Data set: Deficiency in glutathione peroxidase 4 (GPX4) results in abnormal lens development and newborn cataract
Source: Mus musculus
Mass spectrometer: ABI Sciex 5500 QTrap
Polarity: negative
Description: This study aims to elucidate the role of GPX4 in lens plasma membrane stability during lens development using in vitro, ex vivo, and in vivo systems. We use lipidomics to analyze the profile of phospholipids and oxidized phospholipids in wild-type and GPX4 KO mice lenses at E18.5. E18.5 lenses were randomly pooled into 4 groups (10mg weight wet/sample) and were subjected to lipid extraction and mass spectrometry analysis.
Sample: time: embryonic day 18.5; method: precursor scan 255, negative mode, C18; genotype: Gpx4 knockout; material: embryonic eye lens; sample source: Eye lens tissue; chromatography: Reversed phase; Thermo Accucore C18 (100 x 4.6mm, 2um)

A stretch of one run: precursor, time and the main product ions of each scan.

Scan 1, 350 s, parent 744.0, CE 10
Mz = [181.1, 308.0, 332.1, 362.0, 382.0, 392.0, 396.0, 431.9, 435.9, 440.0, 442.0, 444.0, 466.1, 467.1, 473.0, 474.0, 476.0, 492.0, 495.9, 497.9, 518.0, 519.9, 539.9, 556.0, 559.9, 565.9, 568.7, 577.9, 583.9, 616.0, 624.0, 643.8, 663.9, 684.0, 703.9, 743.9]
int = [31, 20, 42, 23, 33, 21, 26, 21, 21, 37, 21, 20, 45, 24, 24, 64, 33, 49, 27, 19, 36, 40, 29, 20, 33, 19, 24, 20, 20, 19, 26, 26, 40, 31, 26, 100]

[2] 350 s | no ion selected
Mz = [303.9, 315.1, 321.8, 326.9, 339.1, 344.8, 359.2, 387.2, 409.2, 419.6, 439.6, 464.6, 470.3, 475.2, 535.0, 540.1, 570.4, 630.6, 669.0]
int = [44, 39, 28, 33, 19, 22, 100, 86, 22, 28, 14, 17, 39, 22, 22, 100, 17, 17, 61]

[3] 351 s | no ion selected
Mz = [342.5, 358.0, 372.0, 387.1, 405.5, 418.7, 426.2, 461.5, 466.3, 479.3, 489.5, 495.0, 512.0, 532.0, 540.2, 592.5, 616.0, 847.0]
int = [3, 100, 6, 79, 3, 5, 16, 33, 14, 21, 10, 14, 6, 48, 13, 6, 19, 13]

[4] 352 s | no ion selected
Mz = [302.9, 321.3, 343.3, 359.1, 381.4, 386.0, 400.0, 404.8, 418.5, 450.0, 481.4, 486.8, 491.5, 540.7, 560.0, 594.8, 667.7, 693.5, 934.5]
int = [62, 23, 50, 52, 100, 32, 47, 13, 3, 25, 10, 25, 3, 50, 15, 17, 10, 30, 22]

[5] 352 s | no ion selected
Mz = [319.7, 324.2, 358.6, 389.2, 393.8, 398.0, 408.0, 480.5, 512.0, 571.5, 597.5, 619.7, 655.4, 667.2, 729.4]
int = [67, 38, 100, 38, 19, 19, 19, 86, 100, 19, 10, 67, 33, 19, 29]

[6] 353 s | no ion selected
Mz = [303.4, 322.8, 339.4, 343.3, 355.5, 378.7, 390.0, 400.0, 407.9, 421.5, 443.1, 452.3, 461.3, 470.0, 480.0, 489.0, 520.0, 540.3, 634.3, 667.7, 781.2]
int = [100, 53, 17, 67, 7, 20, 27, 67, 50, 23, 53, 90, 47, 13, 60, 57, 80, 40, 27, 27, 63]

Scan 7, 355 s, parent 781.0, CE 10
Mz = [299.2, 360.9, 367.0, 369.0, 383.0, 389.0, 395.0, 407.0, 433.0, 450.9, 458.9, 464.9, 484.9, 486.9, 492.9, 513.0, 527.0, 537.0, 540.9, 557.0, 576.9, 577.5, 596.9, 600.9, 614.9, 616.9, 620.9, 636.9, 640.9, 680.9, 700.9, 702.9, 720.9, 740.9, 761.0, 780.9]
int = [47, 23, 23, 17, 20, 21, 17, 22, 20, 19, 20, 26, 18, 21, 22, 33, 36, 21, 19, 19, 17, 17, 41, 17, 32, 35, 18, 17, 33, 28, 28, 18, 23, 38, 29, 100]

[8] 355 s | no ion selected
Mz = [302.3, 320.1, 335.9, 341.0, 358.6, 378.4, 383.4, 399.9, 419.2, 433.2, 452.3, 458.8, 463.0, 472.2, 533.0, 540.1, 553.0, 555.0, 578.4, 581.3, 592.6, 646.9]
int = [19, 45, 13, 15, 100, 16, 10, 58, 37, 15, 5, 8, 19, 24, 13, 94, 19, 19, 26, 8, 10, 11]

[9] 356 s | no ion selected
Mz = [302.6, 321.1, 342.0, 358.4, 383.2, 404.1, 406.3, 419.5, 447.3, 457.0, 470.5, 503.0, 520.0, 540.8, 557.0, 575.0, 587.0, 667.6, 856.0]
int = [11, 37, 23, 100, 53, 16, 25, 2, 14, 44, 28, 10, 59, 26, 14, 34, 31, 46, 21]

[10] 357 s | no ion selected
Mz = [302.4, 314.5, 319.7, 339.4, 359.7, 391.4, 398.8, 403.5, 427.1, 439.5, 452.5, 462.9, 480.5, 532.0, 541.0, 553.9, 599.0, 647.0, 668.3]
int = [24, 9, 56, 35, 100, 18, 24, 6, 47, 94, 53, 53, 12, 59, 62, 100, 32, 12, 79]

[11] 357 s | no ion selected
Mz = [312.0, 315.8, 344.0, 359.0, 370.0, 396.0, 399.1, 411.0, 430.5, 437.5, 456.0, 464.8, 468.4, 470.9, 479.8, 493.5, 511.4, 539.4, 564.6, 667.9, 735.5]
int = [8, 20, 16, 34, 32, 16, 16, 12, 16, 8, 16, 40, 16, 10, 10, 4, 24, 10, 54, 100, 24]

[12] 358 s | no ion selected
Mz = [302.0, 321.0, 334.2, 339.5, 347.0, 359.2, 377.0, 383.0, 392.5, 401.0, 407.0, 422.4, 426.2, 492.2, 514.8, 539.8, 571.1, 668.0]
int = [16, 44, 30, 100, 20, 74, 8, 36, 4, 36, 86, 12, 44, 66, 8, 90, 12, 50]

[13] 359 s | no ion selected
Mz = [302.0, 304.6, 314.6, 324.5, 338.7, 343.5, 358.7, 375.8, 382.0, 386.6, 424.0, 444.5, 479.5, 532.2, 540.7, 620.5, 667.4, 837.5]
int = [5, 28, 16, 7, 14, 14, 86, 100, 9, 88, 9, 9, 5, 74, 26, 9, 49, 14]

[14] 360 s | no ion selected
Mz = [302.5, 320.1, 329.8, 341.1, 358.7, 362.0, 371.4, 383.2, 391.5, 399.2, 410.9, 422.7, 427.8, 443.0, 453.0, 463.5, 468.0, 471.1, 521.7, 530.8, 540.8, 579.6, 667.5, 677.4]
int = [7, 100, 14, 33, 37, 7, 21, 21, 21, 32, 21, 11, 7, 11, 37, 28, 7, 11, 40, 19, 18, 18, 58, 9]

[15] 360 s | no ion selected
Mz = [314.6, 323.0, 338.9, 342.9, 359.1, 387.0, 400.6, 419.0, 452.3, 480.0, 492.0, 540.3, 582.5, 667.8, 707.0, 753.4]
int = [56, 94, 31, 44, 53, 47, 44, 53, 62, 28, 47, 28, 19, 100, 44, 16]

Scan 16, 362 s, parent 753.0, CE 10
Mz = [311.0, 325.1, 416.9, 421.0, 431.0, 439.0, 444.9, 446.1, 447.0, 448.9, 458.9, 462.9, 483.0, 488.9, 506.9, 509.0, 510.9, 523.0, 525.0, 528.9, 546.9, 548.9, 550.8, 568.9, 572.9, 588.9, 602.9, 604.9, 608.9, 612.8, 628.9, 652.9, 653.1, 692.9, 712.8, 752.9]
int = [47, 36, 22, 21, 47, 28, 23, 23, 22, 20, 22, 23, 23, 24, 35, 49, 20, 26, 23, 29, 40, 52, 21, 27, 33, 26, 34, 22, 32, 25, 34, 20, 40, 37, 20, 100]

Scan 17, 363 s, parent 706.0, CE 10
Mz = [252.3, 312.1, 316.0, 321.0, 331.0, 345.0, 349.0, 361.0, 366.9, 369.0, 378.0, 388.9, 393.0, 395.9, 402.0, 409.0, 409.9, 422.0, 433.0, 439.0, 477.9, 481.9, 502.0, 506.0, 512.1, 521.9, 545.9, 561.9, 565.9, 580.0, 602.0, 605.9, 625.9, 665.9, 685.9, 705.9]
int = [24, 17, 16, 19, 19, 21, 24, 28, 20, 40, 15, 31, 15, 26, 17, 20, 17, 22, 28, 19, 20, 33, 17, 18, 40, 23, 21, 42, 46, 25, 25, 16, 26, 46, 70, 100]

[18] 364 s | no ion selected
Mz = [302.8, 322.1, 337.0, 342.2, 346.0, 359.2, 380.0, 387.1, 399.0, 402.4, 419.0, 449.0, 475.0, 511.6, 540.0, 587.4, 594.2, 667.7]
int = [4, 4, 6, 8, 4, 28, 4, 18, 11, 11, 13, 16, 22, 2, 8, 2, 16, 100]

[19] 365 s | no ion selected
Mz = [301.4, 314.3, 326.0, 339.4, 343.5, 351.5, 358.4, 374.3, 379.0, 386.0, 398.5, 421.8, 429.4, 450.2, 457.7, 481.6, 502.8, 511.8, 523.4, 529.7, 667.6]
int = [4, 9, 2, 3, 16, 2, 19, 5, 21, 13, 2, 5, 20, 4, 9, 3, 4, 24, 10, 8, 100]

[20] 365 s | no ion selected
Mz = [301.7, 314.2, 319.3, 338.0, 350.2, 358.4, 379.1, 382.5, 390.0, 412.0, 451.9, 479.5, 490.9, 539.7, 546.6, 574.4, 609.8, 667.7, 697.4]
int = [7, 5, 8, 5, 4, 13, 4, 12, 2, 13, 31, 15, 18, 8, 4, 12, 3, 100, 3]

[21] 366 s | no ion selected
Mz = [319.2, 339.7, 342.9, 358.4, 362.8, 368.7, 398.9, 402.8, 409.6, 419.0, 455.8, 464.0, 492.2, 530.8, 541.8, 560.0, 610.5, 637.4, 667.3, 752.9]
int = [9, 9, 10, 14, 3, 4, 5, 4, 23, 12, 8, 4, 6, 5, 3, 3, 4, 7, 100, 4]

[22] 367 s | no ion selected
Mz = [302.5, 314.8, 323.4, 340.0, 379.1, 386.2, 405.4, 407.9, 428.0, 478.7, 540.2, 589.5, 628.0, 657.4, 667.7, 808.7]
int = [5, 4, 4, 6, 10, 6, 2, 6, 3, 6, 5, 3, 6, 6, 100, 4]

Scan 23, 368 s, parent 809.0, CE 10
Mz = [299.1, 321.0, 331.0, 349.1, 377.0, 394.9, 405.1, 424.9, 436.9, 450.9, 453.0, 454.0, 466.9, 479.0, 488.9, 500.9, 504.9, 506.9, 511.0, 519.1, 524.8, 526.9, 534.8, 558.9, 561.1, 564.9, 584.9, 605.0, 636.4, 642.9, 644.9, 691.0, 748.8, 789.0, 808.9, 809.3]
int = [34, 64, 32, 28, 51, 60, 43, 51, 53, 34, 30, 45, 28, 36, 57, 60, 45, 58, 38, 57, 47, 72, 42, 34, 51, 38, 55, 66, 34, 38, 55, 75, 36, 87, 100, 43]

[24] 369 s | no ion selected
Mz = [314.0, 319.5, 345.5, 358.9, 363.0, 379.1, 382.0, 388.6, 399.4, 404.5, 447.6, 453.0, 465.0, 485.5, 495.3, 503.0, 531.8, 597.5, 667.6, 687.9, 801.5]
int = [5, 10, 3, 10, 10, 11, 3, 6, 3, 9, 4, 10, 7, 2, 14, 10, 3, 4, 100, 2, 3]

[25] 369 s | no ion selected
Mz = [314.0, 342.9, 355.0, 358.9, 379.0, 397.7, 402.0, 427.0, 471.8, 532.4, 607.5, 635.0, 667.7]
int = [3, 5, 4, 10, 3, 2, 3, 3, 5, 5, 3, 6, 100]

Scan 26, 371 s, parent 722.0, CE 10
Mz = [209.1, 305.1, 326.0, 337.0, 405.0, 423.0, 428.0, 429.9, 433.9, 444.0, 448.0, 454.0, 458.0, 459.0, 477.9, 487.0, 490.0, 492.0, 495.9, 510.0, 513.0, 517.9, 536.0, 538.0, 543.0, 558.0, 569.9, 573.8, 578.1, 597.9, 641.9, 661.9, 681.9, 701.9, 721.9, 722.2]
int = [20, 22, 22, 18, 38, 16, 17, 18, 17, 15, 15, 15, 18, 17, 30, 20, 15, 20, 40, 16, 15, 58, 16, 48, 25, 17, 17, 21, 19, 50, 17, 37, 54, 71, 100, 40]

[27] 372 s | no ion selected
Mz = [314.1, 321.5, 341.4, 358.9, 366.0, 378.8, 405.8, 419.2, 426.9, 438.4, 453.9, 456.9, 461.7, 468.0, 480.6, 488.0, 533.1, 540.0, 554.8, 594.0, 636.8, 667.6]
int = [4, 7, 10, 38, 4, 7, 5, 3, 3, 7, 3, 8, 4, 5, 4, 4, 15, 6, 3, 2, 3, 100]

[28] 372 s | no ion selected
Mz = [302.0, 314.5, 321.1, 342.3, 359.2, 401.0, 407.2, 418.9, 428.1, 437.0, 449.8, 454.0, 522.2, 535.0, 540.3, 598.6, 667.5]
int = [2, 11, 6, 4, 9, 7, 5, 21, 4, 3, 3, 3, 5, 5, 13, 2, 100]

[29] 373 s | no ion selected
Mz = [314.6, 321.0, 358.9, 372.6, 378.2, 404.9, 410.1, 422.0, 443.2, 452.7, 478.2, 490.0, 491.9, 510.4, 519.4, 528.8, 541.7, 667.7, 692.7, 712.8]
int = [5, 19, 12, 6, 2, 5, 3, 4, 3, 5, 3, 7, 5, 3, 10, 3, 5, 100, 8, 3]

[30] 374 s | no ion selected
Mz = [304.8, 313.5, 321.9, 343.1, 358.9, 376.4, 407.9, 424.8, 477.5, 667.7]
int = [3, 3, 2, 3, 5, 10, 2, 4, 3, 100]

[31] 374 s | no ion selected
Mz = [313.8, 339.2, 358.1, 368.7, 388.4, 398.6, 402.8, 413.4, 519.9, 667.4]
int = [6, 7, 3, 4, 2, 3, 2, 2, 2, 100]

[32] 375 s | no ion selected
Mz = [301.4, 354.0, 359.1, 378.7, 436.0, 446.2, 461.1, 466.8, 483.1, 512.9, 637.7, 667.5, 721.7, 728.8]
int = [2, 3, 5, 5, 6, 3, 2, 5, 9, 7, 5, 100, 3, 2]

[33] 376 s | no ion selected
Mz = [314.0, 355.0, 359.0, 388.2, 405.1, 415.3, 418.5, 433.6, 512.7, 522.3, 667.7, 682.0]
int = [3, 2, 6, 3, 2, 2, 3, 12, 2, 5, 100, 3]

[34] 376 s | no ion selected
Mz = [339.8, 357.9, 392.3, 404.8, 419.0, 519.2, 596.8, 667.7, 689.2]
int = [4, 5, 3, 4, 8, 2, 4, 100, 4]

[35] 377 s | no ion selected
Mz = [301.8, 313.5, 339.1, 343.1, 353.5, 362.0, 387.0, 404.6, 449.2, 452.8, 480.0, 529.0, 596.7, 667.7, 713.8, 746.0]
int = [3, 10, 4, 3, 13, 3, 15, 4, 4, 2, 2, 4, 4, 100, 2, 8]

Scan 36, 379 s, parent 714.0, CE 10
Mz = [282.2, 303.0, 318.1, 322.0, 340.0, 357.9, 365.1, 369.0, 373.0, 383.1, 383.3, 384.1, 424.1, 445.9, 464.9, 466.1, 480.0, 484.8, 486.0, 489.9, 508.0, 509.9, 521.9, 529.9, 553.9, 557.8, 563.9, 569.9, 587.9, 613.9, 633.9, 654.2, 674.1, 693.9, 714.0, 714.3]
int = [19, 29, 18, 32, 18, 23, 35, 19, 20, 30, 26, 25, 19, 25, 24, 49, 20, 19, 23, 32, 40, 31, 19, 38, 26, 25, 19, 37, 29, 33, 31, 40, 42, 51, 100, 30]

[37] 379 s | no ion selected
Mz = [302.8, 314.5, 322.8, 359.0, 362.0, 378.5, 387.8, 398.7, 406.0, 410.2, 419.0, 427.1, 458.2, 479.7, 510.9, 531.6, 583.2, 640.8, 667.7, 707.0]
int = [2, 4, 4, 12, 2, 5, 6, 6, 2, 5, 6, 9, 7, 3, 5, 8, 4, 12, 100, 4]

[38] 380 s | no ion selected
Mz = [313.8, 358.7, 379.6, 427.7, 479.4, 515.0, 539.8, 618.2, 667.8]
int = [6, 7, 4, 3, 3, 3, 8, 3, 100]

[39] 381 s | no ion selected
Mz = [314.0, 318.6, 342.2, 358.7, 385.6, 397.1, 403.0, 419.0, 427.1, 443.1, 479.2, 501.0, 511.6, 535.2, 540.5, 577.6, 585.4, 613.0, 667.4]
int = [5, 2, 7, 10, 5, 3, 5, 7, 9, 11, 2, 4, 5, 2, 2, 4, 2, 5, 100]

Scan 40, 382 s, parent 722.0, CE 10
Mz = [340.0, 377.0, 378.0, 386.0, 389.9, 398.0, 409.9, 418.0, 430.0, 433.9, 438.0, 454.0, 458.0, 472.0, 473.9, 475.9, 500.0, 509.9, 513.9, 517.9, 535.9, 538.0, 542.0, 558.0, 569.9, 581.9, 588.0, 597.9, 601.9, 622.0, 641.9, 662.1, 681.9, 701.9, 703.9, 721.9]
int = [15, 20, 15, 15, 18, 20, 25, 15, 20, 18, 21, 25, 20, 16, 20, 19, 16, 17, 23, 34, 15, 62, 22, 24, 16, 23, 24, 15, 22, 27, 34, 16, 21, 37, 16, 100]
